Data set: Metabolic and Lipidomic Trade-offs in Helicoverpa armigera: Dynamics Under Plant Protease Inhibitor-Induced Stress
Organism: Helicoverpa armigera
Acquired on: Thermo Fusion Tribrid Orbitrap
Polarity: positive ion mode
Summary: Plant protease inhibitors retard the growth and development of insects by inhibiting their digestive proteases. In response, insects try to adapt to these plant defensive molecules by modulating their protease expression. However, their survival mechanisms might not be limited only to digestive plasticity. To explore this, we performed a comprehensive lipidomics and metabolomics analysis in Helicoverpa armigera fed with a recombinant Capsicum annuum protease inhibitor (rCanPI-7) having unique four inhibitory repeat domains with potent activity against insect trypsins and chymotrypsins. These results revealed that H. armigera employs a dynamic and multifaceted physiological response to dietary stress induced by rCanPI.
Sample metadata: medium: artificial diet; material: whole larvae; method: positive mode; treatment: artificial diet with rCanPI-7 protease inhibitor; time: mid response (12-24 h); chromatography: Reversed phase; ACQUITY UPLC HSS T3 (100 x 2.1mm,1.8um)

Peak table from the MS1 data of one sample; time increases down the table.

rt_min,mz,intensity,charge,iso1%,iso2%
2.22,442.350,2.8e5,-,-,-
2.25,1051.654,9.8e5,-,-,-
2.25,539.311,5.1e5,-,-,-
2.25,1013.651,4.3e5,-,-,-
2.28,599.315,1.1e6,-,-,-
2.28,581.306,6.5e5,-,-,-
2.28,517.829,3.0e5,-,-,-
2.28,259.915,1.8e5,-,-,-
2.28,417.237,1.6e5,-,-,-
2.31,523.875,1.2e6,-,-,-
2.31,516.834,1.0e6,-,-,-
2.31,520.278,7.4e5,-,-,-
2.31,520.386,5.4e5,-,-,-
2.31,1076.598,3.1e5,-,-,-
2.31,1030.633,2.4e5,-,-,-
2.34,339.287,1.0e6,1,35,-
2.34,520.400,4.2e5,-,-,-
2.34,1052.655,3.4e5,-,-,-
2.34,308.293,2.3e5,-,-,-
2.34,372.345,1.1e5,-,-,-
2.36,1001.578,5.3e5,-,-,-
2.36,977.555,4.0e5,1,76,-
2.36,351.335,3.7e5,-,-,-
2.36,478.321,1.8e5,-,-,-
2.39,520.267,2.2e5,-,-,-
2.42,1020.103,4.0e5,-,-,-
2.42,480.305,3.6e5,-,-,-
2.42,1043.624,3.6e5,-,-,-
2.42,520.281,3.3e5,-,-,-
2.42,778.454,2.5e5,-,-,-
2.42,1048.609,1.3e5,-,-,-
2.45,432.289,9.0e5,-,-,-
2.45,964.578,4.7e5,1,89,96
2.45,393.281,1.4e5,-,-,-
2.45,817.601,1.3e5,-,-,-
2.45,663.450,9.2e4,-,-,-
2.48,447.259,5.3e5,1,25,-
2.48,928.633,5.1e5,1,51,-
2.48,839.582,3.4e5,1,42,-
2.48,392.277,3.0e5,-,-,-
2.48,996.601,1.5e5,-,-,-
2.51,908.568,2.0e5,1,49,-
2.51,665.494,1.5e5,-,-,-
2.51,1027.666,1.3e5,-,-,-
2.51,999.079,1.2e5,-,-,-
2.51,1017.624,9.8e4,-,-,-
2.51,1022.610,9.5e4,-,-,-
2.54,460.279,9.6e5,1,34,-
2.54,1006.129,2.0e5,-,-,-
2.54,263.235,1.7e5,-,-,-
2.54,703.402,1.4e5,-,-,-
2.54,1038.118,9.6e4,-,-,-
2.54,433.292,9.0e4,-,-,-
2.57,560.290,2.3e5,-,-,-
2.57,520.425,1.7e5,-,-,-
2.57,366.334,1.5e5,-,-,-
2.57,1078.625,1.3e5,-,-,-
2.57,1010.070,9.7e4,-,-,-
2.62,802.987,2.6e5,-,-,-
2.62,1030.590,1.7e5,2,120,-
2.62,466.289,1.2e5,-,-,-
2.62,511.301,1.2e5,-,-,-
2.62,675.442,1.0e5,-,-,-
2.62,999.536,7.8e4,-,-,-
2.62,447.251,6.3e4,-,-,-
2.65,849.664,1.0e6,1,39,14
2.65,546.352,6.5e5,1,32,-
2.65,355.282,5.4e5,1,20,-
2.65,1051.616,2.9e5,1,77,-
2.65,1042.084,2.3e5,2,140,-
2.65,546.276,1.9e5,1,29,-
2.65,972.597,1.4e5,-,-,-
2.65,678.292,1.2e5,-,-,-
2.65,678.475,8.4e4,-,-,-
2.65,438.340,7.6e4,-,-,-
2.65,1056.620,7.3e4,-,-,-
2.65,202.076,5.8e4,-,-,-
2.65,294.213,5.2e4,-,-,-
2.68,1041.584,6.2e5,1,52,23
2.68,610.306,6.1e5,1,35,6
2.68,545.326,1.5e5,-,-,-
2.68,1129.633,1.1e5,-,-,-
2.68,584.223,9.0e4,-,-,-
2.68,791.951,7.2e4,-,-,-
2.68,570.454,7.0e4,-,-,-
2.71,840.567,4.4e5,1,60,-
2.71,330.346,3.9e5,-,-,-
2.71,522.253,3.7e5,-,-,-
2.71,1028.606,3.0e5,1,57,-
2.71,307.225,2.5e5,-,-,-
2.71,330.344,2.4e5,-,-,-
2.71,914.604,1.9e5,1,62,-
2.71,816.622,1.2e5,1,53,-
2.71,453.267,1.0e5,-,-,-
2.71,330.353,9.9e4,-,-,-
2.71,1050.587,8.2e4,-,-,-
2.71,373.293,6.8e4,-,-,-
2.71,1021.517,5.1e4,-,-,-
2.74,411.248,1.9e5,-,-,-
2.74,397.303,1.3e5,1,32,-
